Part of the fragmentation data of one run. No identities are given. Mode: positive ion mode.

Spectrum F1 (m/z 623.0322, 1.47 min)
strong (>30%): 540.0027 623.0319
medium (5-30%): 331.9384 351.9480 393.9617 413.9679 415.9637 455.9818 475.9872 477.9843 541.0065 558.0146
weak (<5%): 289.9244 457.9757 470.2217

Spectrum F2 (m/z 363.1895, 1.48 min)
strong (>30%): 70.0143 84.0333 86.0129 86.0490 110.0289 120.0406 129.0647 143.0463 171.0467 175.0882 255.1250 278.1307 312.1515 329.1808
medium (5-30%): 127.0493 136.0400 140.0448 143.0825 155.0488 156.0441 189.0593 272.1567

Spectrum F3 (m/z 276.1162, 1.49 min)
strong (>30%): 146.0252 188.0425
medium (5-30%): 98.9313 116.9452 118.0251 120.0417 130.0269 132.0435 144.0461 147.0287 150.9349 159.0596 170.0286 189.0459
weak (<5%): 70.0142 84.0337 110.0304 129.0647 134.9604 143.0384 152.9739 205.0712

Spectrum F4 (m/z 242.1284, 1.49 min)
strong (>30%): 83.9970 86.0493 129.0281 141.0302 197.0658 197.1013
medium (5-30%): 70.0130 84.0330 98.9322 110.0302 116.9463 129.0639 134.9605 141.0669 152.0734 152.9734 169.0655 169.1031 182.9776 185.9639 198.1078 200.9872

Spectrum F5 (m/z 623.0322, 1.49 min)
strong (>30%): 540.0026 623.0321
medium (5-30%): 289.9250 331.9409 351.9477 393.9600 413.9677 415.9634 455.9803 470.2173 475.9878 477.9839 541.0050 558.0154
weak (<5%): 329.9441 457.9744 478.9827 559.0184

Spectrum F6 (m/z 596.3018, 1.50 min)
strong (>30%): 127.0479 155.0487 189.0590 286.1224 343.1483 596.3041
medium (5-30%): 70.0142 129.0645 156.0486 169.1027 187.0792 190.0628 212.0781 226.1315 236.1151 244.1066 254.1301 287.1259 311.1552 380.2178 408.2173 409.2198

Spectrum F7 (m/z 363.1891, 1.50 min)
strong (>30%): 70.0142 84.0329 86.0134 86.0497 110.0291 120.0418 127.0485 129.0648 136.0391 143.0462 155.0483 158.0612 171.0460 175.0887 255.1241 278.1292 312.1507 329.1786
medium (5-30%): 112.0473 143.0824 147.0418 199.0820

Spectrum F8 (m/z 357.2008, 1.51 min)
strong (>30%): 127.0484 155.0491 187.0798 244.1078
medium (5-30%): 70.0137 84.0332 86.0127 86.0497 110.0294 129.0643 136.0406 156.0480 173.0622 188.0834 314.0658
weak (<5%): 115.0466 120.0412 128.0517 143.0832 171.0840 226.0953 227.0802

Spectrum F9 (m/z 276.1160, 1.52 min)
strong (>30%): 146.0256 188.0425
medium (5-30%): 118.0257 130.0281 132.0437 144.0459 147.0290 159.0597 170.0295 189.0460
weak (<5%): 120.0416 205.0719

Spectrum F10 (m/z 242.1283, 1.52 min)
strong (>30%): 83.9972 86.0496 197.0649 197.1018
medium (5-30%): 70.0141 84.0333 98.9306 110.0287 116.9448 129.0287 134.9589 141.0301 141.0676 152.9741 156.0444 156.9978 169.1026 175.0885 185.9643 198.1053 200.9903 225.0992

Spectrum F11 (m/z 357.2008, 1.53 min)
strong (>30%): 127.0486 155.0488 187.0794 244.1080
medium (5-30%): 70.0138 84.0336 86.0498 110.0296 129.0640 156.0503 173.0621 188.0821 227.0787 314.0632
weak (<5%): 86.0126 128.0526 141.0662 143.0824 183.1191 245.1124

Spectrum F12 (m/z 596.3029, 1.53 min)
strong (>30%): 127.0484 155.0485 189.0594 286.1230 343.1490 596.3036
medium (5-30%): 70.0140 129.0645 156.0513 169.1030 187.0796 226.1312 236.1172 244.1082 254.1300 268.1100 283.1579 287.1264 311.1573 344.1511 380.2178 408.2162

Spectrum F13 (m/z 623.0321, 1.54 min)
strong (>30%): 477.9838 540.0031 558.0152 623.0323
medium (5-30%): 289.9275 331.9407 351.9477 393.9608 413.9678 415.9654 455.9819 475.9871 541.0057
weak (<5%): 353.9419 457.9742 470.2186

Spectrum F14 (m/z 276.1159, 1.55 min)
strong (>30%): 146.0251 188.0424
medium (5-30%): 118.0255 120.0410 130.0276 132.0440 144.0457 147.0291 159.0595 170.0299 189.0462
weak (<5%): 98.9317 143.0380 205.0702

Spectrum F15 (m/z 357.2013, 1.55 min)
strong (>30%): 127.0486 155.0488 187.0797 244.1081
medium (5-30%): 70.0141 86.0497 110.0303 129.0644 173.0615 188.0828 227.0806
weak (<5%): 143.0829 156.0512 226.0964 245.1112 314.0632

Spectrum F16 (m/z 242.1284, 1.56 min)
strong (>30%): 83.9973 86.0497 197.1020
medium (5-30%): 70.0132 84.0333 98.9311 110.0292 113.0666 116.9456 120.0405 129.0278 129.0632 134.9600 141.0294 141.0667 152.0735 156.0439 169.1025 175.0902 197.0643 200.9897 225.0986

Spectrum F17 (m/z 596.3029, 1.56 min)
strong (>30%): 127.0484 155.0485 189.0595 286.1225 343.1490 596.3040
medium (5-30%): 70.0138 129.0636 156.0500 169.1019 187.0792 226.1308 236.1169 244.1094 254.1304 268.1101 287.1255 311.1562 344.1480 357.2013 380.2207 408.2145

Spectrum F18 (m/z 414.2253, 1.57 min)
strong (>30%): 147.0420 244.1076
medium (5-30%): 70.0139 84.0326 86.0127 86.0493 110.0296 115.0462 127.0487 129.0642 130.0122 136.0380 143.0449 143.0826 148.0453 155.0485 169.0647 189.0597 226.0943 227.0790 245.1093 304.1487

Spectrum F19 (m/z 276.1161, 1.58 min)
strong (>30%): 120.0409 146.0253 188.0425
medium (5-30%): 98.9321 110.0301 118.0247 130.0275 132.0436 134.9594 143.0383 144.0456 147.0293 159.0587 170.0294 189.0468 231.0905
weak (<5%): 70.0133 83.9961 91.0088 116.9458 129.0639 205.0715

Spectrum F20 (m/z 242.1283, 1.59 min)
strong (>30%): 83.9971 86.0495 98.9316 110.0302 197.1017
medium (5-30%): 70.0139 84.0337 85.0007 113.0679 116.9463 129.0278 134.9590 141.0655 152.0727 152.9742 153.0712 156.0447 169.1038 175.0895 185.9662 200.9915 225.0995

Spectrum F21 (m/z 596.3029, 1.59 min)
strong (>30%): 127.0484 155.0482 189.0590 286.1226 343.1477 596.3044
medium (5-30%): 70.0136 156.0514 169.1034 187.0791 212.0766 236.1166 244.1079 254.1308 287.1259 311.1566 380.2179 408.2159
weak (<5%): 226.1313 268.1098 283.1587 357.2002

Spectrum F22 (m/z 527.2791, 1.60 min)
strong (>30%): 127.0484 155.0483 169.1028 197.1021 254.1297 256.1105 272.1422 329.1682 527.2802
medium (5-30%): 70.0138 129.0636 156.0506 171.0823 181.0672 189.0593 226.1310 238.0959 286.1209 286.1593 327.1869 424.2488 525.3000

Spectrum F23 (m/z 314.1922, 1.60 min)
strong (>30%): 70.0137 110.0302 120.0408 149.0254 169.1030
medium (5-30%): 72.0298 84.0329 86.0496 98.9311 104.9906 116.9461 127.0486 129.0644 155.0485 156.0442 170.1066 175.0879 194.9706 197.1009 212.9835 215.1146 229.1322

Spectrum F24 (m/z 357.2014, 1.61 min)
strong (>30%): 127.0487 155.0483 187.0798 244.1078
medium (5-30%): 70.0140 86.0494 188.0831 227.0799
weak (<5%): 110.0288 128.0517 129.0648 156.0498 171.0817 173.0616 226.0963 245.1135

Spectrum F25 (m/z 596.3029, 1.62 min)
strong (>30%): 127.0485 155.0483 189.0589 286.1227 343.1493 596.3030
medium (5-30%): 70.0137 156.0512 169.1026 187.0795 190.0620 212.0785 226.1314 236.1171 244.1082 254.1296 268.1111 287.1252 311.1561 344.1523 380.2196 408.2152

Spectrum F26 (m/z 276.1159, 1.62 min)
strong (>30%): 120.0415 146.0253 188.0426
medium (5-30%): 83.9971 98.9322 110.0287 116.9460 118.0248 121.0442 130.0272 132.0433 144.0460 159.0586 186.0623 189.0455 231.0901
weak (<5%): 84.0327 103.0116 129.0646 134.9599 147.0284 170.0293

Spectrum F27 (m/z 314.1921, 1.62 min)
strong (>30%): 70.0141 110.0302 120.0421 149.0256 169.1027
medium (5-30%): 72.0296 84.0338 86.0494 98.9311 104.9906 116.0306 129.0652 136.0404 156.0428 157.0649 170.1078 175.0892 194.9728 197.1026 215.1142 217.1309 229.1317

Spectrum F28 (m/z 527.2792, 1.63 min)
strong (>30%): 127.0486 155.0485 169.1028 197.1015 254.1301 272.1419 329.1673 527.2798
medium (5-30%): 70.0140 129.0647 171.0826 181.0672 189.0587 199.0817 226.1327 238.0962 256.1094 286.1212 327.1880 355.1866 396.1761 452.2448

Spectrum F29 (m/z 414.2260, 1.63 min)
strong (>30%): 147.0419 244.1083
medium (5-30%): 70.0140 84.0335 86.0495 110.0296 120.0400 127.0480 129.0637 130.0131 136.0391 141.0657 143.0469 143.0825 148.0452 155.0484 173.0630 203.0773 226.0940 227.0797 245.1085 304.1479

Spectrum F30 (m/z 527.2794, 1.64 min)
strong (>30%): 70.0138 127.0483 155.0485 169.1028 197.1014 254.1299 256.1091 272.1429 329.1689 527.2800
medium (5-30%): 129.0647 171.0824 175.0792 181.0692 189.0585 226.1314 238.0971 327.1889 355.1851 424.2457 452.2429 525.2988

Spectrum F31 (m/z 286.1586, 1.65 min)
strong (>30%): 70.0138 110.0294 112.0711 120.0419 127.0482 129.0647 173.0617
medium (5-30%): 84.0340 86.0488 103.0126 112.0446 113.0738 115.0457 116.0290 130.0268 136.0384 155.0490 156.0443 183.1191 211.0952 212.0936 229.1297

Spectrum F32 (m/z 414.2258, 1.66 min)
strong (>30%): 70.0142 147.0416 155.0483 244.1077
medium (5-30%): 84.0337 86.0128 86.0491 110.0298 115.0460 127.0484 129.0645 130.0117 136.0393 141.0666 143.0465 143.0828 156.0475 198.0962 203.0767 226.0948 227.0798 245.1099

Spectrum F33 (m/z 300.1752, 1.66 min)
strong (>30%): 70.0137 84.0330 86.0495 110.0304 120.0414 129.0646 141.0672 229.1314
medium (5-30%): 102.0124 112.0467 115.0464 127.0480 136.0424 153.0694 155.0487 156.0444 175.0903 183.1203 189.0975 197.0745 199.1540 245.1081

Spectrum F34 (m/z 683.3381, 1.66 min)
strong (>30%): 430.1871 527.2422 528.2471 683.3393
medium (5-30%): 70.0145 127.0488 155.0483 244.1065 260.1030 268.1098 286.1204 325.1380 343.1848 357.1706 367.1880 424.2085 431.1894 529.2493 555.2734 584.2665 585.2700 681.3210

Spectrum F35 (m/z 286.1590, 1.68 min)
strong (>30%): 70.0139 84.0328 86.0496 110.0294 112.0705 120.0427 127.0492 129.0643
medium (5-30%): 71.0165 83.9986 112.0450 130.0491 136.0491 147.0776 155.0504 156.0435 158.0611 173.0624 175.0893 185.0751 211.0927 229.1318

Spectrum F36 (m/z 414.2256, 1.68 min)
strong (>30%): 127.0481 147.0420 155.0482 244.1081
medium (5-30%): 70.0138 84.0334 86.0490 110.0285 129.0648 130.0122 141.0667 143.0460 143.0837 156.0464 169.0679 173.0598 189.0582 203.0761 226.0964 227.0809 245.1119 301.1373

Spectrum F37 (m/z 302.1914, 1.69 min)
strong (>30%): 84.0333 86.0495 110.0297 120.0409 129.0645 217.1093 229.1310 245.1072
medium (5-30%): 70.0138 87.0529 91.0078 98.0164 141.0676 156.0447 172.0832 175.0571 175.0883 189.0956 199.1535 200.0805 227.1174 246.1120

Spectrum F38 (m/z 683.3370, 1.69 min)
strong (>30%): 527.2430 683.3370
medium (5-30%): 70.0128 127.0491 155.0482 187.0798 254.1286 260.1051 268.1118 286.1221 424.2133 430.1848 431.1880 528.2451 584.2685 585.2756 681.3224
weak (<5%): 189.0601 211.0831 317.1272 357.1620 555.2761

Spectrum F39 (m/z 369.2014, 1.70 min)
strong (>30%): 110.0293 153.0689 155.0851 187.0795 270.1263
medium (5-30%): 70.0139 84.0332 86.0483 96.0358 98.0522 115.0456 120.0412 127.0848 129.0639 130.0490 136.0398 147.0785 155.0483 173.0633 181.0679 183.0835 223.1308

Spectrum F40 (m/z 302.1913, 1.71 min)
strong (>30%): 86.0496 245.1067
medium (5-30%): 70.0139 84.0332 87.0528 91.0089 98.0156 110.0292 120.0417 129.0648 136.0394 141.0658 156.0450 175.0573 189.0954 199.1530 200.0816 217.1091 229.1328 279.0506
weak (<5%): 172.0839 246.1104

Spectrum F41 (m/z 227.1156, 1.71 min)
strong (>30%): 86.0134 114.0506 136.0768 227.1153
medium (5-30%): 70.0136 71.9928 84.0339 86.0482 110.0290 114.0150 116.0291 120.0427 124.0747 141.0678 143.0482 153.1049 154.0903 170.0375 175.0867 182.0891 199.1165 225.0960

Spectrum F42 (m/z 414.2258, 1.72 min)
strong (>30%): 127.0486 141.0665 147.0429 155.0490 244.1078
medium (5-30%): 70.0140 86.0132 86.0496 110.0303 129.0647 136.0408 143.0822 156.0463 157.0652 169.0655 173.0613 198.0965 203.0776 226.0952 227.0802 245.1081 301.1353

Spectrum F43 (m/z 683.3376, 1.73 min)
strong (>30%): 527.2425 683.3383
medium (5-30%): 70.0136 127.0476 155.0483 254.1317 260.1054 268.1115 286.1240 317.1306 325.1376 424.2120 430.1848 431.1897 528.2448 529.2453 555.2747 584.2670 585.2665
weak (<5%): 171.0460 357.1670 681.3240

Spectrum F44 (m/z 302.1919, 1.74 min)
strong (>30%): 86.0492 245.1075
medium (5-30%): 70.0138 84.0340 87.0531 98.0163 110.0292 120.0417 129.0640 141.0672 156.0430 175.0552 189.0945 199.1534 200.0805 217.1090 227.1159 229.1314 261.0367 279.0465
weak (<5%): 136.0390 175.0889

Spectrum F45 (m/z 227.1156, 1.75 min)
strong (>30%): 86.0128 114.0505 136.0764 182.0878 227.1161
medium (5-30%): 67.9981 70.0143 71.9934 83.9961 84.0333 86.0499 110.0272 116.0300 120.0402 125.0334 143.0463 153.1044 154.0886 169.0298 170.0380 199.1176 210.0878

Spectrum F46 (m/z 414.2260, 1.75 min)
strong (>30%): 70.0138 127.0480 147.0420 155.0482 226.0942 244.1083
medium (5-30%): 86.0495 110.0296 120.0412 129.0640 130.0141 141.0662 143.0457 143.0822 157.0655 169.0667 171.0809 173.0624 198.0972 203.0767 245.1112 301.1358

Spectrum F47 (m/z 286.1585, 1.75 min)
strong (>30%): 70.0140 84.0331 86.0499 110.0298 127.0478 129.0650 183.1220
medium (5-30%): 83.9967 112.0707 115.0466 116.0327 120.0421 130.0499 136.0395 143.0821 155.0484 156.0441 158.0590 173.0616 211.0914 227.1155 229.1294

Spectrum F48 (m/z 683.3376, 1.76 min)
strong (>30%): 430.1862 527.2437 683.3385
medium (5-30%): 127.0483 155.0493 254.1316 260.1043 268.1087 286.1229 424.2108 431.1873 528.2440 529.2462 584.2653 585.2709 681.3264
weak (<5%): 157.0648 171.0452 317.1312 325.1328 367.1853 555.2747

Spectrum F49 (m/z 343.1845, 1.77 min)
strong (>30%): 70.0140 127.0488 155.0488
medium (5-30%): 84.0336 86.0493 110.0295 120.0411 128.0526 129.0643 143.0842 156.0472 173.0616 183.1209 286.1599
weak (<5%): 104.9908 175.0891 189.0958 211.1191

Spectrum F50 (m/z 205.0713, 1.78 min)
strong (>30%): 103.0116 120.0415
medium (5-30%): 91.0087 105.0273 114.0025 117.0183 121.0446 130.0276 131.0120 132.0440
weak (<5%): 104.0145 115.0139 118.0247 131.0355 148.0394 162.9862

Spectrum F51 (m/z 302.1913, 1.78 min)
strong (>30%): 86.0492 245.1074 279.0467
medium (5-30%): 70.0141 84.0335 87.0552 98.0154 98.9315 110.0301 120.0409 129.0649 130.0473 141.0657 156.0440 189.0952 199.1550 200.0808 217.1096 227.1141 229.1311 261.0364
weak (<5%): 172.0811

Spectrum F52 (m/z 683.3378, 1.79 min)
strong (>30%): 527.2439 683.3375
medium (5-30%): 70.0140 127.0486 155.0476 254.1306 260.1036 268.1113 286.1234 424.2101 430.1852 528.2455 584.2656 585.2706
weak (<5%): 317.1351 325.1376 343.1471 367.1902 431.1895 452.2079 529.2523 681.3224

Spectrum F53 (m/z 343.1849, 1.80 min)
strong (>30%): 70.0143 127.0484 155.0486 173.0619
medium (5-30%): 84.0335 86.0494 110.0290 120.0415 128.0519 129.0650 143.0830 156.0474 183.1219 279.0472
weak (<5%): 86.0133 104.9906 130.0275 130.0512 155.0844 174.0639 175.0911 286.1584

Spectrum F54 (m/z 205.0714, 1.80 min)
strong (>30%): 103.0110 120.0412
medium (5-30%): 91.0090 114.0015 117.0157 130.0271 131.0122 132.0437
weak (<5%): 84.0329 105.0275 115.0140 118.0259 121.0454 131.0329 162.9860 180.9990

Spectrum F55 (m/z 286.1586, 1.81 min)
strong (>30%): 70.0138 84.0336 86.0489 110.0292 120.0417 129.0643
medium (5-30%): 83.9978 112.0455 112.0698 115.0469 127.0493 143.0860 147.0786 155.0479 156.0452 173.0624 183.1210 185.0715 189.0949 197.0742 225.0782 229.1301

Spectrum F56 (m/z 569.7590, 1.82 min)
strong (>30%): 70.0142 244.1085 363.1523 458.1935 511.2483
medium (5-30%): 127.0490 136.0405 147.0416 155.0488 169.0677 171.0464 187.0794 189.0585 268.1096 286.1232 301.1359 414.1889 430.1942 448.1955 448.6921 459.1984 495.2487

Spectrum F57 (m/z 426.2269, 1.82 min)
strong (>30%): 70.0139 129.0648 136.0401 141.0680 153.0686 155.0487 155.0853 169.0661 181.0686 183.0842 244.1079 327.1519
medium (5-30%): 84.0337 86.0133 86.0487 98.0516 127.0484 127.0853 143.0822 187.0794 252.1133 280.1483

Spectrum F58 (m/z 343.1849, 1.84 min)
strong (>30%): 70.0141 127.0484 155.0485 173.0616
medium (5-30%): 84.0330 86.0491 104.9909 110.0291 120.0411 128.0521 129.0641 136.0405 143.0816 155.0859 156.0477 163.0449 183.1198 189.0944
weak (<5%): 86.0134 130.0272 139.0515 286.1584

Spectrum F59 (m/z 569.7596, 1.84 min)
strong (>30%): 70.0136 155.0490 169.0668 244.1074 363.1530 414.1905 458.1929 511.2470
medium (5-30%): 127.0476 129.0656 171.0458 189.0595 226.0947 268.1126 286.1205 301.1400 363.6571 415.1975 430.1980 442.2282 448.1962 459.1974

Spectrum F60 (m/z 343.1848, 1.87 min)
strong (>30%): 70.0138 86.0493 127.0485 155.0481
medium (5-30%): 84.0330 104.9911 110.0291 120.0408 128.0510 129.0647 143.0827 155.0845 156.0457 163.0435 171.0451 173.0629 175.0882 183.1208 189.0945 286.1600
weak (<5%): 83.9952 86.0132

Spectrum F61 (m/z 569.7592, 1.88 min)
strong (>30%): 70.0145 155.0481 244.1080 414.1903 458.1930 511.2470
medium (5-30%): 127.0483 129.0651 141.0686 169.0664 171.0472 187.0783 189.0629 226.0958 268.1118 286.1228 339.1517 363.1519 415.1918 419.6803 430.1983 459.1961

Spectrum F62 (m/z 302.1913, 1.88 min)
strong (>30%): 70.0137 86.0498 129.0643
medium (5-30%): 84.0332 86.0141 110.0306 116.0293 120.0411 127.0481 130.0485 132.0650 141.0668 156.0453 188.0423 189.0956 199.1545 217.1102 229.1308 245.1101 261.0358 279.0466
weak (<5%): 130.0270

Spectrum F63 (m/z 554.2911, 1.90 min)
strong (>30%): 127.0490 155.0485 226.0951 244.1083 301.1349 554.2928
medium (5-30%): 70.0139 136.0394 147.0421 156.0507 169.0671 169.1026 226.1322 236.1178 241.0602 245.1114 249.1389 254.1295 258.0892 277.1360 302.1379 311.1566

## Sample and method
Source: Paenibacillus peoriae
MS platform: impact HD
This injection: setting: growth temperature 30 C; strain: DSM 8320; medium: DSMZ medium 1; extract: methanol
Data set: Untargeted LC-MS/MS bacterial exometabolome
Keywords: Natural products
